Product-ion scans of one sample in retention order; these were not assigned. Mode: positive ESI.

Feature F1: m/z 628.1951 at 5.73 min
strong (>30%): 223.0623 299.0612 355.0674 371.1005 445.1208
medium (5-30%): 267.0034 267.9991 281.0522 283.0470 298.0866 331.1020 343.1015 356.0672 359.0242 361.0240 372.1010 373.1004 373.2162 430.0949 431.0909 446.1191 625.0492

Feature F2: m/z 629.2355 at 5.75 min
strong (>30%): 331.1019 355.0681
medium (5-30%): 153.0566 217.9608 223.0650 253.1080 266.9942 283.1020 297.0853 315.9012 319.1836 332.1015 343.1056 344.1028 356.0667 371.0988 373.1007 447.1207 595.4376 626.4371 627.4327 629.2383

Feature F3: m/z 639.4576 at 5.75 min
strong (>30%): 639.4576
medium (5-30%): 324.1103 359.2169 361.2335 637.4485
weak (<5%): 285.0537 306.0953 323.0969 354.2941 357.2066 497.2735 561.2108 568.1730 605.1911 621.4536 636.1467 636.4200 636.4881 637.1669 637.2072 637.3613 637.4075

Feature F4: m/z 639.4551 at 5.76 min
strong (>30%): 639.4604
medium (5-30%): 306.0962 359.2159 361.2308 637.4359
weak (<5%): 89.0610 191.1046 307.1079 323.0940 337.1147 343.2163 354.2960 360.8246 362.2398 381.3006 425.1375 501.1836 553.1566 605.2274 637.1337 637.3053 637.4907

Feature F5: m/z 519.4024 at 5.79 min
strong (>30%): 239.1604 519.4040
medium (5-30%): 240.1607 303.2328 304.2298 377.2656 517.3749
weak (<5%): 125.0913 131.0902 137.1311 142.1777 175.1516 209.1525 225.1836 238.1490 239.1284 285.1819 363.3323 381.2872 469.4053 479.3165 501.3863

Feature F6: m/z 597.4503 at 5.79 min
strong (>30%): 279.2296 391.3595 405.3730 559.4725 577.4822 578.4823 595.4335 597.4496
medium (5-30%): 127.0772 135.1150 139.1125 185.1165 245.2303 263.2369 291.2314 293.2553 406.3809 435.3474 541.4593 560.4760 561.4977 577.4330

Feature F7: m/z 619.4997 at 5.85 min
strong (>30%): 617.4744 619.4913
medium (5-30%): 290.9272 309.9469 331.9494 337.2314 339.2534 340.2597 476.0036 477.9900 540.0060 558.0200
weak (<5%): 96.0617 191.9535 230.9247 245.9327 251.0551 254.9218 269.9362 393.9662 413.9739 541.0034

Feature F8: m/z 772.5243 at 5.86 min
strong (>30%): 184.0733 635.5392 729.4731 772.5323
medium (5-30%): 164.0119 385.2414 385.2713 386.2780 391.2712 391.3040 593.4868 602.4844 632.5093 633.5092 636.5779 637.4183 713.0967 730.4695 768.4770 768.5223 769.5021 770.5042

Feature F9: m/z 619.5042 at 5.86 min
strong (>30%): 540.0078 617.4758
medium (5-30%): 337.2387 338.2341 339.2488 413.9678 475.9877 477.9835 558.0141
weak (<5%): 188.9591 229.9242 269.9307 319.2240 320.9693 340.2506 373.9649 457.9742 541.0117 599.4285 616.3926 616.4451 617.4051

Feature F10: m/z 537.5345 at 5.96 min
strong (>30%): 282.2814 283.2817 299.3066
medium (5-30%): 80.9208 101.0615 198.8667 219.1738 281.2957 297.2860 300.3102 320.8665 363.1788 387.2790 387.7837 408.7867 461.2212 496.3058 497.2701 503.4346 517.4598 519.5251 534.3833

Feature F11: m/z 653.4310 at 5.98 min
strong (>30%): 373.1891 391.1982 393.1959 619.4199 653.4292
medium (5-30%): 95.0842 215.9709 256.8257 260.8763 279.2321 281.2472 297.2734 316.9734 359.0637 371.1642 375.1877 389.1770 392.7733 399.2438 549.1705 611.1620 651.4409

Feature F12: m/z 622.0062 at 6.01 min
strong (>30%): 339.2494 619.4894 620.4941
medium (5-30%): 477.9851 540.0064
weak (<5%): 145.0184 185.0291 243.9421 267.9405 274.9294 290.9296 309.9536 338.2425 340.2531 349.9671 373.9619 413.9721 415.9724 455.9818 541.0239 558.0172 618.4738

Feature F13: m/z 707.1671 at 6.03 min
strong (>30%): 707.1683
medium (5-30%): 355.0742
weak (<5%): 165.1124 184.0701 207.0323 208.8915 287.0075 297.0757 299.0645 299.1884 300.0728 356.0674 357.0600 370.7943 371.1058 371.9028 372.0930 374.0957 374.3621 431.0980 570.0466 704.5934

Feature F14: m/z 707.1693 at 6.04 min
strong (>30%): 707.1696
medium (5-30%): 184.0714 299.0652 357.0626 359.0326 373.0945
weak (<5%): 223.0665 225.0481 285.0082 301.0674 355.9689 356.0706 371.0988 429.0848 431.0951 446.1237 447.1227 655.6639 663.4569 703.5717 705.3895 705.5351

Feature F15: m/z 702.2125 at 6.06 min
strong (>30%): 184.0731 223.0690 281.0508 341.0114 355.0719 356.0724 371.1026 372.1010 429.0882 445.1248 559.5156
medium (5-30%): 118.0298 224.0591 285.0099 299.0595 302.0611 304.0208 358.0620 400.3195 446.1089 560.5343 663.4579

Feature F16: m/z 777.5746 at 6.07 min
strong (>30%): 184.0730
medium (5-30%): 185.0753
weak (<5%): 86.0951 117.0707 132.0837 164.0081 361.2704 362.1569 385.2772 386.2690 387.2907 388.2922 398.7436 595.4683 619.4739 636.5465 720.4576 731.4985 773.5248 774.5541 775.5507 777.5782

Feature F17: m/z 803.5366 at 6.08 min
strong (>30%): 184.0724
medium (5-30%): 743.4591 803.5417
weak (<5%): 86.0955 146.9709 184.0322 185.0735 196.8639 228.1291 345.1686 345.2451 404.8760 488.9960 606.4189 619.4749 620.4716 624.3967 641.4583 643.4371 743.3356 744.1716 744.4655

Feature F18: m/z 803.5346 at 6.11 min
strong (>30%): 184.0728
medium (5-30%): 619.4731 620.4763 743.4697 803.5385
weak (<5%): 80.9451 133.0847 161.0176 166.0633 184.0327 185.0751 211.1454 273.0896 300.0558 308.1575 477.2406 640.6273 744.4678 744.4924 760.9726 769.4830 801.2476

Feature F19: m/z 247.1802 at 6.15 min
strong (>30%): 124.0853
medium (5-30%): 80.9494 122.1020 125.0887 149.0955 165.1059 217.8915

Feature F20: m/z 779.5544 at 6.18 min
strong (>30%): 184.0725
weak (<5%): 124.9990 163.1136 184.0164 185.0779 276.8096 294.9791 327.9278 361.7859 384.1693 387.2896 388.2948 390.2700 444.2266 573.4896 614.8260 635.5563 636.5417 719.4673 729.9954 776.5740 777.5682

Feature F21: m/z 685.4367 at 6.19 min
strong (>30%): 685.4363
medium (5-30%): 123.0541 184.0704 185.0768 192.9888 221.0656 233.9128 329.1746 353.2650 379.1564 387.2386 463.9611 469.1050 484.5895 501.6736 520.1589 539.9323 622.4700 625.4317 627.0108 649.4731 683.4543

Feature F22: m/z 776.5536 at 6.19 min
strong (>30%): 184.0734
medium (5-30%): 124.9996 185.0765 385.2678 387.2885 388.2892 719.4584 729.4885 772.5170 773.5229 774.5432 776.5587
weak (<5%): 117.0818 330.2379 362.2746 378.7487 390.2879 416.2969 609.5410 635.5332 731.4979 774.4882

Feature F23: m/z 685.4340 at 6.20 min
strong (>30%): 685.4379
medium (5-30%): 184.0708 190.8983 200.9565 203.1377 266.9474 273.9468 274.9914 285.8116 346.9864 363.2436 382.7689 396.1817 459.3112 514.9982 516.4504 516.9294 620.6719 627.6116 638.6545 666.4626 682.5145

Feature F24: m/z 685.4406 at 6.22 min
strong (>30%): 685.4362
medium (5-30%): 184.0756
weak (<5%): 80.9476 173.8795 176.0688 227.1253 250.8536 318.9644 323.9157 342.7720 343.7799 350.8790 351.8245 380.8060 387.2525 430.8836 460.4031 470.7632 601.4818 612.4583 625.4189 646.4275

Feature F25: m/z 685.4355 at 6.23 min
strong (>30%): 685.4363
weak (<5%): 87.0956 90.9775 140.0538 169.0829 184.0724 233.1605 291.0726 299.1718 309.0192 346.7861 350.8112 351.1609 372.9992 464.0232 487.2592 533.9966 586.5620 600.3582 646.4434 683.2560 683.4327

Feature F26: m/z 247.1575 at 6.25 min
strong (>30%): 124.0866
medium (5-30%): 80.9488 125.0861 148.0904 165.1113 189.1162 206.1301
weak (<5%): 229.8581

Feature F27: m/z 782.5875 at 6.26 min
strong (>30%): 184.0732 780.5534
medium (5-30%): 185.0759
weak (<5%): 85.8629 104.1123 107.9629 117.0697 124.9999 150.1015 157.0901 166.0600 289.2423 447.7166 484.8299 595.4708 620.4941 657.4302 658.7156 719.4435 778.5250 779.5187 779.6183

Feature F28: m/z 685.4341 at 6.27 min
strong (>30%): 685.4365
weak (<5%): 175.0462 184.0762 190.9025 199.1298 216.0447 257.1716 324.7999 338.0950 344.7491 348.8978 353.2627 381.3007 400.1531 436.9121 457.3478 547.6337 556.2492 666.4686 682.2341 683.3005 683.5431

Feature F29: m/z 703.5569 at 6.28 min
strong (>30%): 184.0727 337.2775
medium (5-30%): 138.1086 190.9016 196.8645 266.2822 266.8518 279.2706 395.2042 418.8756 495.2848 496.2669 551.3259 559.5074 559.5618 560.5065 607.3522 607.3914 663.4576 700.5255 701.3989 701.5405

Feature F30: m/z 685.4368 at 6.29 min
strong (>30%): 685.4362
weak (<5%): 184.0760 251.0734 260.9489 381.2918 400.7330 646.7264 651.2371 665.4783 675.7910 683.3836 683.5372

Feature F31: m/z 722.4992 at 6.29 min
strong (>30%): 685.4355 686.4337
medium (5-30%): 361.2732 362.2734 551.3182 585.5284 607.3861 663.4520 664.4561
weak (<5%): 280.2712 364.2633 439.1927 440.1697 552.3280 578.5307 583.5120 608.3941 665.4480 666.4796 686.3663 687.4434 703.4766

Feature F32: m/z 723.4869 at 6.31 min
strong (>30%): 685.4359
medium (5-30%): 361.2754 607.3908 663.4618 664.4559 686.4373
weak (<5%): 85.1034 337.2716 362.2753 364.2584 383.1313 439.2020 440.2148 484.2833 495.2716 496.2737 551.3279 552.3339 585.5336 608.3936 666.4885 687.4473

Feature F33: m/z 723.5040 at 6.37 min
strong (>30%): 685.4360
medium (5-30%): 337.2725 361.2754 364.2596 585.5242 663.4481 664.4564 686.4387
weak (<5%): 362.2758 390.2785 495.2708 551.3239 583.5150 587.5464 607.3889 608.4014 665.4806 666.4816 679.4683 685.3512 687.4306 723.5015

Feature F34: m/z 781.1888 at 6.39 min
strong (>30%): 184.0728 781.1877
medium (5-30%): 185.0740 372.1078 778.5327
weak (<5%): 101.0699 124.0863 146.9823 186.0747 225.0575 282.0529 299.0670 355.0701 356.0736 358.0645 371.0993 373.0941 445.1257 446.1228 447.1145 595.4630 779.5400

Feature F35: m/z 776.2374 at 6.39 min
strong (>30%): 184.0729 355.0709 772.5195
medium (5-30%): 164.0101 223.0636 267.0003 281.0481 297.0801 298.0895 356.0719 357.0692 359.0302 361.2852 371.0985 372.1045 373.1031 429.0833 430.0985 503.1096 719.4667 773.5082 774.5282

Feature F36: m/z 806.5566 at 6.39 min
strong (>30%): 184.0723
medium (5-30%): 185.0766 803.5331 804.5490
weak (<5%): 124.9995 146.9739 367.3429 370.8003 376.8050 384.9091 599.5163 608.0438 619.4833 621.4880 624.4925 647.4578 744.4841 745.4680 746.4760 802.5364 803.4373 804.4820

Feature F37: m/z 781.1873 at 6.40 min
strong (>30%): 184.0734 781.1823
medium (5-30%): 185.0742 778.5402 779.5403
weak (<5%): 86.0943 115.0741 125.0024 146.9821 200.0830 223.0630 285.0099 298.0888 299.0661 355.0733 356.0678 360.0275 371.1011 372.1008 595.4720 719.4674 725.5521

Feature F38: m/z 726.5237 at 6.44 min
strong (>30%): 685.4374 686.4398
medium (5-30%): 184.0728 337.2736 361.2732 364.2547 585.5227 687.4298
weak (<5%): 185.0795 338.2681 390.2744 460.2787 495.2496 522.3734 542.4816 586.5304 607.3934 664.4576 686.3776 688.4413 689.4570 724.5221

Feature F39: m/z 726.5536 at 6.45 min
strong (>30%): 685.4336 686.4345
medium (5-30%): 279.2617 337.2737 338.2737 361.2745 390.2778 585.5242 586.5285 687.4442 724.5238 726.5475
weak (<5%): 135.0072 223.8812 364.2592 492.7180 542.4823 552.3239 552.3696 609.4063 664.4676 685.6572

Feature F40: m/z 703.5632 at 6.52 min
strong (>30%): 184.0724 337.2743
medium (5-30%): 185.0813 206.8921 216.9275 284.2954 306.2782 338.2762 339.2787 364.2614 364.7797 371.1068 425.9903 443.0830 559.4641 559.5029 560.5190 642.4664 657.2663 700.5413 701.5381
weak (<5%): 533.7468

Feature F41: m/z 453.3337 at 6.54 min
strong (>30%): 187.0369 453.3376
medium (5-30%): 132.9882 188.0326 205.0456 216.9267 243.8847 307.0468 321.0937 349.2268 351.9655 368.9484 383.2846 436.3983 451.2950

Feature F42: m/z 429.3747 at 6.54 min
strong (>30%): 163.1084 165.0900 429.3806
medium (5-30%): 90.9970 149.0930 161.0480 165.0650 177.0883 187.1145 190.1221 191.1095 231.0479 258.8896 260.2118 274.1979 275.2016 345.2971 354.3297 359.2866 373.2483 412.3701 427.2495

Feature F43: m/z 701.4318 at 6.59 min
strong (>30%): 184.0738 337.2749
medium (5-30%): 133.9846 163.1497 248.8838 266.2789 303.8030 311.2697 338.2794 364.2591 365.2639 380.1540 559.5114 560.5067 641.5517 699.4434 699.5095 701.4328
weak (<5%): 161.1261 206.1998 261.9323 269.8654

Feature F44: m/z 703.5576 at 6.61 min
strong (>30%): 184.0725 337.2744
medium (5-30%): 91.0527 109.1006 175.0318 189.1633 198.8606 245.2252 285.9445 338.2766 364.2624 403.3491 420.2870 457.1307 500.3890 559.4762 700.5367 701.4090 701.4482
weak (<5%): 185.0744 315.0833 644.3209

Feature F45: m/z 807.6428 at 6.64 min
strong (>30%): 184.0727
medium (5-30%): 185.0755
weak (<5%): 124.9990 146.9812 186.0759 264.2695 520.0227 621.4824 622.4863 641.5051 745.4722 746.4827 792.6824 793.6701 804.5602 805.5640

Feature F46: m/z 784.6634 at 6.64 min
strong (>30%): 184.0729 782.5688
medium (5-30%): 125.0015
weak (<5%): 125.0827 178.8712 185.0727 186.0796 264.2694 265.2725 274.8879 342.7654 433.7862 502.3357 604.5961 627.2816 642.5157 725.5706 739.9761 767.6545 780.5678 781.5701 782.5093

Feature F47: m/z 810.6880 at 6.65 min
strong (>30%): 184.0726
medium (5-30%): 185.0769 806.5757 807.5757 808.5752
weak (<5%): 98.9845 124.9992 138.0560 153.0814 184.0290 185.0211 186.0763 253.2727 264.2694 609.2775 630.6169 641.4988 792.6746 795.6782 806.6548 807.6466 808.6592

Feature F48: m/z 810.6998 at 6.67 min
strong (>30%): 184.0729
medium (5-30%): 185.0744 792.6672 806.5695 807.5727 808.5812
weak (<5%): 86.0946 98.9875 124.9985 186.0756 235.0984 264.2708 265.2732 361.8281 612.6044 614.6138 630.6254 632.6384 641.5060 793.6868 806.6599 808.6512

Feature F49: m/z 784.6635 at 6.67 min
strong (>30%): 184.0724 782.5654
medium (5-30%): 185.0731 264.2700
weak (<5%): 124.9990 140.9653 186.0764 218.9791 227.9899 236.2443 305.9345 332.8392 494.3149 520.3434 599.5107 604.6025 605.6239 667.4821 725.5565 766.6529 767.6663 780.5512

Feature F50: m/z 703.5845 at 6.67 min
strong (>30%): 184.0742 337.2711 703.5761
medium (5-30%): 82.9418 163.1565 185.0762 338.2932 342.1519 344.7687 364.2632 364.9979 560.5087 663.4566 700.5312
weak (<5%): 218.9147 260.9458 311.2581 423.1745 537.4985 603.4937 645.0193 701.4800

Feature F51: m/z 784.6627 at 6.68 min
strong (>30%): 184.0724 782.5687
medium (5-30%): 185.0757 264.2699
weak (<5%): 82.9434 99.0443 190.9662 224.2353 250.2602 278.1164 322.8236 411.0270 587.5812 604.6000 605.6224 642.5190 659.3032 725.5413 766.6475 780.5609 781.5509 782.2040

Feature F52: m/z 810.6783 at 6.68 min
strong (>30%): 184.0729
medium (5-30%): 185.0771 264.2678 806.5765 807.5736 807.6475 808.5818
weak (<5%): 124.9991 184.0333 210.1586 306.8167 630.6133 631.6187 641.5050 648.6204 763.9988 789.6519 792.6705 793.6763 806.6520 806.6926 810.6700

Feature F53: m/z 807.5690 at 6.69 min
strong (>30%): 184.0726
medium (5-30%): 804.5587 807.5730
weak (<5%): 124.9992 146.9832 183.9712 185.0750 264.2700 265.2736 326.0218 496.3326 560.5407 599.5078 612.6105 621.4857 630.6189 631.6185 733.1598 745.4763 792.6653 803.5353 805.5510

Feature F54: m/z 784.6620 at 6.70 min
strong (>30%): 184.0726 782.5673
medium (5-30%): 185.0782
weak (<5%): 124.9992 245.9489 264.2658 265.2683 282.2799 309.1422 323.1804 342.7773 447.3030 451.8804 499.1078 570.6468 587.8331 604.5832 604.6063 605.6118 766.6409 767.6592 781.5427

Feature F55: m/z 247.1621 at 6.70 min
strong (>30%): 124.0870
medium (5-30%): 80.9468 124.0462 187.0972 189.1144 247.1650
weak (<5%): 148.0827 206.1409 245.0986

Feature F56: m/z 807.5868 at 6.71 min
strong (>30%): 184.0732
medium (5-30%): 185.0768 264.2663 804.5425 805.5613 807.5789
weak (<5%): 146.9814 236.7628 410.8759 478.3275 496.3362 621.4783 630.6237 745.4820 746.5017 792.6727 793.6691

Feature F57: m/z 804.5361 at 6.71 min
strong (>30%): 184.0730
medium (5-30%): 185.0745 804.5428
weak (<5%): 104.1051 146.9815 290.1402 621.4833 744.4830 745.4778 746.4737 802.5269

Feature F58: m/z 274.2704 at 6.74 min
strong (>30%): 229.0723 234.9012 256.2625
medium (5-30%): 259.0605

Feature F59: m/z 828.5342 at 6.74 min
strong (>30%): 184.0701 645.4813 769.4789 770.4899 771.4780
medium (5-30%): 86.0984 101.0687 146.9880 171.1099 308.8200 314.7899 443.3091 513.3142 520.3999 565.7985 570.6791 623.5118 646.4788 646.6691 781.7273 824.9938 826.4758

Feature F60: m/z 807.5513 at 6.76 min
strong (>30%): 184.0723
medium (5-30%): 185.0773 804.5503 805.5579
weak (<5%): 87.1000 124.9991 146.9789 166.0570 186.0803 191.1788 264.2682 371.2091 621.4827 622.4605 630.6121 641.5180 721.8907 745.4697 746.4814 747.5015 792.6606 805.6191

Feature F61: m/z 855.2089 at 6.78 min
strong (>30%): 299.0612 855.1973
medium (5-30%): 281.0549 302.0586 341.0130 355.0622 356.0683 357.0570 359.0291 371.1039 373.1002 429.0859 430.0834 432.0923 445.1366 447.1161 505.1090 578.1301 596.1613 852.2489 852.4528 853.6362

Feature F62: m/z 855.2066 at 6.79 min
strong (>30%): 855.2059
medium (5-30%): 184.0650 216.9237 223.0622 268.0057 281.0517 297.0795 299.0690 355.0676 356.0795 357.0638 359.0320 371.0933 372.1051 373.0989 374.0774 431.1188 432.0879 446.1202 447.1118 649.5174 795.4886

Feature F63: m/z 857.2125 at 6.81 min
strong (>30%): 855.2106 857.2097
medium (5-30%): 184.0719 190.9048 347.9268 354.9453 357.0666 374.1011 383.9002 413.2092 478.3984 513.1729 528.6705 551.4393 621.4590 637.3206 642.7433 693.2029 804.7050 805.5470 814.8118 854.5984

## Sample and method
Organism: Homo sapiens
MS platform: maXis
Study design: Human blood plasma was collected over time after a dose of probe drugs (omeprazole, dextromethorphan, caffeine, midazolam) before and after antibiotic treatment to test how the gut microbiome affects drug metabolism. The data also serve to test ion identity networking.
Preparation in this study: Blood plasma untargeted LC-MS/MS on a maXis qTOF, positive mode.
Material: blood plasma
Time: 060 min after dosing
Method: LC-MS/MS positive mode maXis
Treatment: probe drugs (omeprazole, dextromethorphan, caffeine, midazolam)
Clinical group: before antibiotics
Study: INN - Drug Metabolism Blood
Keywords: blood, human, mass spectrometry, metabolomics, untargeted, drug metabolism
